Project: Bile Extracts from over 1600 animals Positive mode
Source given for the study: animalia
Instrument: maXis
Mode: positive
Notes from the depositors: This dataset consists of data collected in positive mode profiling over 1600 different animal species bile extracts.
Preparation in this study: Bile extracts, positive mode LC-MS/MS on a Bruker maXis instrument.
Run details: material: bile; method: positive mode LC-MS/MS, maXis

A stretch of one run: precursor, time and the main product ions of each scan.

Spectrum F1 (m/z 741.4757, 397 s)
(184.0708,11)
(209.1319,6)
(294.3112,6)
(413.2702,9)
(414.2432,5)
(466.3377,6)
(641.3380,5)
(739.3789,5)
(739.4506,14)
(741.4759,999)

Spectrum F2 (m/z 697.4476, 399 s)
(109.0259,5)
(184.0769,7)
(301.1379,12)
(369.2026,7)
(371.1897,6)
(375.2465,13)
(419.2220,7)
(421.2333,8)
(695.4252,7)
(697.4479,999)

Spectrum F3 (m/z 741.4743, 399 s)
(109.0345,7)
(133.0835,7)
(167.0549,7)
(184.0746,15)
(301.1343,10)
(372.1868,8)
(375.2498,16)
(417.2799,9)
(466.3296,11)
(741.4741,999)

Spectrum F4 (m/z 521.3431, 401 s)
(104.1064,31)
(125.0038,9)
(155.0680,14)
(184.0304,11)
(184.0726,259)
(185.0790,9)
(341.3092,15)
(421.2216,12)
(506.3458,10)
(521.3427,999)

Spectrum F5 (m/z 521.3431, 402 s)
(104.1068,51)
(155.0665,12)
(171.0597,15)
(184.0725,195)
(215.0884,8)
(243.1188,13)
(259.1158,8)
(341.3016,14)
(421.2265,14)
(521.3431,999)

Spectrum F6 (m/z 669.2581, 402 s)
(184.0669,60)
(301.0888,109)
(301.1394,999)
(302.1414,164)
(345.2387,116)
(389.2647,411)
(390.2686,119)
(391.1030,660)
(391.2738,70)
(392.1028,93)

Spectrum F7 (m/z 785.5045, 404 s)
(125.0029,18)
(164.9352,16)
(184.0732,999)
(185.0766,105)
(224.0640,13)
(301.1328,17)
(349.0384,19)
(437.1522,13)
(504.3238,14)
(785.4932,275)

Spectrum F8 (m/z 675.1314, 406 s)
(134.9982,90)
(184.0522,122)
(297.0085,54)
(301.1463,70)
(348.9423,62)
(349.0597,999)
(350.0569,212)
(395.2758,53)
(399.1834,56)
(399.2144,101)

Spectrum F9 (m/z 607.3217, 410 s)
(245.0764,91)
(273.1067,20)
(301.1400,513)
(302.1480,89)
(303.1487,27)
(329.1028,37)
(329.1723,999)
(330.1730,203)
(331.1805,22)
(347.1840,24)

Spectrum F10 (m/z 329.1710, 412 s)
(152.0626,520)
(153.0693,670)
(168.0587,137)
(215.0263,202)
(228.0896,310)
(229.1008,160)
(233.0338,855)
(234.0392,254)
(251.0476,605)
(327.0775,999)

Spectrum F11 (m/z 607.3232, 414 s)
(245.0730,85)
(301.0753,92)
(301.1385,733)
(302.1446,108)
(327.2024,73)
(329.0824,96)
(329.1210,114)
(329.1740,999)
(330.1689,150)
(331.1837,113)

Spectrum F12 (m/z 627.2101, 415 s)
(245.0805,16)
(301.1389,999)
(302.1416,182)
(347.1973,57)
(348.1979,20)
(348.2849,18)
(349.0601,124)
(350.0564,36)
(351.2496,17)
(624.0361,27)

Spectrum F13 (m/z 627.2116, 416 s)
(301.1377,999)
(302.1463,177)
(303.1416,21)
(347.1972,24)
(348.9668,21)
(349.0594,131)
(367.0594,19)
(623.9729,17)
(624.0352,28)
(625.0232,16)

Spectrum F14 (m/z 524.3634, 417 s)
(104.1017,135)
(148.0068,58)
(173.0259,51)
(184.0727,999)
(185.0765,65)
(341.2999,159)
(342.3059,49)
(521.3044,41)
(521.3445,89)
(524.3633,59)

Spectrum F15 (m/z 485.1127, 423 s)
(199.1454,50)
(229.0211,54)
(263.0423,215)
(264.0522,83)
(301.0519,55)
(319.1070,362)
(320.1125,115)
(375.1657,619)
(376.1708,68)
(485.1114,999)

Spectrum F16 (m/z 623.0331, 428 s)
(301.1408,181)
(331.9513,168)
(393.9696,260)
(415.9747,164)
(455.9868,229)
(475.9949,268)
(477.9883,419)
(540.0060,960)
(558.0193,441)
(623.0314,999)

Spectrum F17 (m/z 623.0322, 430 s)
(301.1384,164)
(393.9675,202)
(413.9753,173)
(415.9670,141)
(455.9821,237)
(475.9962,232)
(477.9861,357)
(540.0068,999)
(558.0152,339)
(623.0302,998)

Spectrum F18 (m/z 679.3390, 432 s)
(349.0603,348)
(349.2082,349)
(350.0634,87)
(350.2165,88)
(351.2169,34)
(351.2357,36)
(353.2644,999)
(354.2713,62)
(373.2022,107)
(677.4867,43)

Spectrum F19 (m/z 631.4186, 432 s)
(301.1385,999)
(302.1441,270)
(303.1437,37)
(325.1942,52)
(349.0579,74)
(349.2093,285)
(350.2074,115)
(353.2650,70)
(355.1979,44)
(355.2267,57)

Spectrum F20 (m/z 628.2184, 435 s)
(184.0779,21)
(301.1390,999)
(302.1435,185)
(325.2014,35)
(349.0576,123)
(349.1355,34)
(349.2111,142)
(350.0662,27)
(350.2144,58)
(353.2451,24)

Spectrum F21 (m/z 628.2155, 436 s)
(301.1411,999)
(302.0837,22)
(302.1441,157)
(325.2141,28)
(349.0598,123)
(349.2104,140)
(349.2708,27)
(350.0302,16)
(350.0678,30)
(350.2159,34)

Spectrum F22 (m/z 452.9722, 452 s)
(119.0506,58)
(121.1006,58)
(197.9096,76)
(197.9498,327)
(198.9418,46)
(199.9408,83)
(225.9252,96)
(225.9807,999)
(226.9835,86)
(227.9792,156)

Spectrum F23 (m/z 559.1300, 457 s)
(223.0686,20)
(224.0672,11)
(225.0432,35)
(227.0417,26)
(285.0106,14)
(287.0135,19)
(299.0542,11)
(301.0584,22)
(302.0606,17)
(559.1299,999)

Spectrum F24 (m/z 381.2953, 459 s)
(107.0889,88)
(111.1066,50)
(149.0131,70)
(150.0401,50)
(167.0220,49)
(171.1194,62)
(199.1409,49)
(381.2928,999)

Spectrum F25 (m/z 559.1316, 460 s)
(191.1787,52)
(223.0454,121)
(341.2116,62)
(341.2556,59)
(342.2424,49)
(359.2502,55)
(360.2468,65)
(415.2676,59)
(557.3767,46)
(559.1249,999)

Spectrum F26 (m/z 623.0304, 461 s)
(289.9433,122)
(393.9701,246)
(413.9774,160)
(415.9753,139)
(455.9852,144)
(475.9929,217)
(477.9867,362)
(540.0057,999)
(558.0153,326)
(623.0288,934)

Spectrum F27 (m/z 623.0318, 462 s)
(331.9508,154)
(393.9649,224)
(415.9711,159)
(455.9889,236)
(475.9965,239)
(477.9874,429)
(540.0043,999)
(541.0059,140)
(558.0148,488)
(623.0307,839)

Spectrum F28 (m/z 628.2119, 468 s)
(162.0744,38)
(199.0193,42)
(264.2664,58)
(301.1405,999)
(302.1418,144)
(303.1471,76)
(349.0480,142)
(429.2610,39)
(625.3165,39)
(626.3038,39)

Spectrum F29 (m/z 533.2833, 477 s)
(131.0837,55)
(149.0661,56)
(159.0797,83)
(177.0923,170)
(245.0739,191)
(329.2110,68)
(329.2421,74)
(477.2216,122)
(500.4607,64)
(533.2856,999)

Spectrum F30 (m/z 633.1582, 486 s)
(223.0612,772)
(225.0486,862)
(226.9487,759)
(287.0082,695)
(301.0513,605)
(355.0712,999)
(356.0793,780)
(357.0367,699)
(357.0797,677)
(358.0740,660)
